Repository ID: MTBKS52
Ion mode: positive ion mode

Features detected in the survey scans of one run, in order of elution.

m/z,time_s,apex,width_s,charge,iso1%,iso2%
336.869,1081,3.0e1,8,-,-,-
195.922,1081,1.6e1,4,-,-,-
311.841,1081,1.2e1,7,-,-,-
140.992,1082,2.1e1,4,-,-,-
431.747,1082,1.7e1,5,-,-,-
127.965,1082,1.5e1,7,-,-,-
238.954,1082,1.2e1,5,-,-,-
117.934,1082,2.0e1,8,-,-,-
131.931,1082,1.9e1,9,-,-,-
291.858,1082,1.8e1,4,-,-,-
404.798,1082,1.2e1,5,-,-,-
127.458,1082,1.0e1,5,-,-,-
143.960,1083,4.3e1,19,-,-,-
122.965,1083,1.3e1,4,-,-,-
176.970,1083,1.1e1,5,-,-,-
256.886,1083,2.2e1,7,-,-,-
285.893,1083,2.2e1,6,-,-,-
174.450,1083,2.0e1,6,-,-,-
338.839,1084,5.8e1,4,-,-,-
249.386,1084,1.6e1,5,-,-,-
151.950,1084,1.5e1,5,-,-,-
137.991,1084,1.4e1,5,-,-,-
113.015,1084,1.1e1,6,-,-,-
210.928,1084,3.5e1,6,-,-,-
276.891,1084,2.9e1,5,-,-,-
131.968,1084,2.5e1,4,-,-,-
125.470,1084,2.4e1,5,-,-,-
146.980,1084,2.3e1,5,-,-,-
153.950,1084,2.0e1,5,-,-,-
427.755,1084,1.3e1,5,-,-,-
160.967,1084,1.2e1,4,-,-,-
108.963,1084,1.2e1,6,-,-,-
453.777,1085,2.3e1,8,-,-,-
241.887,1085,2.3e1,4,-,-,-
285.882,1086,1.9e1,6,-,-,-
129.959,1086,1.2e1,4,-,-,-
574.693,1086,1.3e1,6,-,-,-
303.880,1087,2.3e1,5,-,-,-
236.943,1087,1.8e1,8,-,-,-
136.461,1087,1.1e1,7,-,-,-
117.936,1088,2.4e1,9,-,-,-
100.508,1088,2.1e1,6,-,-,-
386.833,1088,1.9e1,8,-,-,-
291.865,1088,1.9e1,4,-,-,-
295.881,1088,1.4e1,5,-,-,-
481.723,1088,1.1e1,6,-,-,-
408.781,1089,3.5e1,5,-,-,-
263.867,1089,3.1e1,3,-,-,-
112.017,1089,2.0e1,9,-,-,-
111.971,1090,6.1e1,7,-,-,-
256.897,1090,1.8e1,5,-,-,-
145.930,1091,2.8e1,5,-,-,-
144.984,1091,1.9e1,3,-,-,-
293.847,1091,3.5e1,7,-,-,-
108.961,1091,1.3e1,6,-,-,-
223.912,1092,1.0e1,6,-,-,-
129.956,1093,1.2e1,5,-,-,-
241.889,1094,2.5e1,4,-,-,-
153.944,1094,1.6e1,10,-,-,-
149.955,1094,2.4e1,4,-,-,-
338.849,1095,4.4e1,4,-,-,-
310.851,1095,4.1e1,4,1,27,-
112.954,1095,2.5e1,6,-,-,-
270.884,1096,1.3e1,3,-,-,-
241.884,1096,2.1e1,3,-,-,-
171.989,1096,1.4e1,4,-,-,-
318.795,1096,1.2e1,6,-,-,-
149.952,1097,1.7e1,5,-,-,-
236.949,1097,1.4e1,6,-,-,-
145.934,1098,4.6e1,15,-,-,-
338.844,1098,3.7e1,4,-,-,-
139.964,1098,4.3e1,11,-,-,-
111.971,1098,3.7e1,12,-,-,-
256.883,1098,1.4e1,4,-,-,-
117.939,1099,3.2e1,6,-,-,-
453.778,1099,1.3e1,4,-,-,-
142.965,1099,4.8e1,15,-,-,-
236.942,1100,1.3e1,6,-,-,-
241.891,1101,2.2e1,6,-,-,-
287.892,1101,2.1e1,6,-,-,-
338.839,1101,3.2e1,7,-,-,-
118.942,1101,3.1e1,5,-,-,-
310.860,1101,2.1e1,5,-,-,-
140.997,1101,1.1e1,5,-,-,-
143.962,1102,3.8e1,12,-,-,-
310.850,1102,2.6e1,7,-,-,-
186.959,1102,4.9e1,5,-,-,-
117.934,1102,2.8e1,7,-,-,-
241.891,1102,2.2e1,6,-,-,-
100.933,1102,1.9e1,4,-,-,-
140.963,1102,1.1e1,4,-,-,-
234.943,1103,2.1e1,3,-,-,-
186.956,1104,5.2e1,14,-,-,-
145.928,1105,3.1e1,6,-,-,-
338.847,1105,2.4e1,5,-,-,-
135.948,1105,2.1e1,10,-,-,-
163.940,1106,1.5e1,3,-,-,-
408.779,1107,1.5e1,4,-,-,-
107.950,1107,1.3e1,7,-,-,-
146.938,1108,2.0e1,7,-,-,-
259.893,1108,1.9e1,5,-,-,-
112.961,1109,1.7e1,8,-,-,-
135.944,1109,2.3e1,11,-,-,-
182.971,1111,3.1e1,6,-,-,-
154.960,1112,1.2e1,4,-,-,-
193.916,1113,2.7e1,4,-,-,-
114.974,1114,1.6e1,4,-,-,-
145.933,1114,4.1e1,3,-,-,-
107.953,1114,2.0e1,14,-,-,-
100.933,1115,1.8e1,14,-,-,-
310.847,1115,1.1e1,5,-,-,-
112.957,1116,1.2e1,8,-,-,-
135.947,1117,3.2e1,6,-,-,-
262.864,1117,1.3e1,3,-,-,-
414.744,1118,1.4e1,11,-,-,-
182.968,1118,1.8e1,5,-,-,-
258.887,1119,3.2e1,5,-,-,-
186.955,1119,3.3e1,6,-,-,-
154.967,1121,1.4e1,3,-,-,-
182.971,1124,2.5e1,4,-,-,-
143.959,1125,4.3e1,5,-,-,-
156.970,1125,1.1e1,5,-,-,-
246.863,1125,2.1e1,9,-,-,-
186.959,1128,3.8e1,12,1,16,-
193.926,1128,2.3e1,6,-,-,-
142.966,1128,2.2e1,4,-,-,-
258.885,1129,2.8e1,6,-,-,-
263.863,1129,2.5e1,2,-,-,-
130.970,1130,5.1e1,5,-,-,-
145.932,1130,5.5e1,14,-,-,-
241.882,1131,1.4e1,10,-,-,-
142.962,1132,2.3e1,6,-,-,-
262.860,1132,1.2e1,5,-,-,-
186.956,1133,3.3e1,5,-,-,-
146.937,1133,2.4e1,11,-,-,-
163.940,1133,1.5e1,6,-,-,-
114.967,1134,1.3e1,5,-,-,-
128.953,1135,4.4e1,9,-,-,-
186.958,1137,3.2e1,3,-,-,-
154.976,1137,1.5e1,6,-,-,-
145.928,1138,3.6e1,6,-,-,-
107.952,1138,2.2e1,6,-,-,-
258.883,1139,2.6e1,6,-,-,-
149.044,1141,1.1e1,4,-,-,-
159.964,1142,1.6e1,3,-,-,-
145.933,1144,5.9e1,11,-,-,-
163.942,1145,2.5e1,13,-,-,-
142.961,1145,2.4e1,9,-,-,-
113.964,1145,6.2e1,21,-,-,-
145.931,1146,4.6e1,3,-,-,-
186.955,1146,3.1e1,7,-,-,-
153.952,1147,1.0e1,4,-,-,-
118.943,1148,6.3e1,58,-,-,-
159.962,1148,1.8e1,5,-,-,-
135.948,1150,4.1e1,8,-,-,-
241.891,1150,1.8e1,4,-,-,-
139.969,1150,1.8e1,6,-,-,-
100.933,1151,1.9e1,5,-,-,-
263.868,1151,1.5e1,4,-,-,-
107.950,1151,2.6e1,7,-,-,-
163.941,1153,2.1e1,4,-,-,-
258.885,1154,2.0e1,3,-,-,-
241.882,1156,1.6e1,4,-,-,-
146.938,1157,2.2e1,8,-,-,-
135.948,1157,4.6e1,5,-,-,-
100.935,1159,1.6e1,3,-,-,-
241.883,1160,1.1e1,3,-,-,-
145.933,1161,4.8e1,7,-,-,-
130.966,1161,4.8e1,12,1,6,-
100.934,1163,1.2e1,3,-,-,-
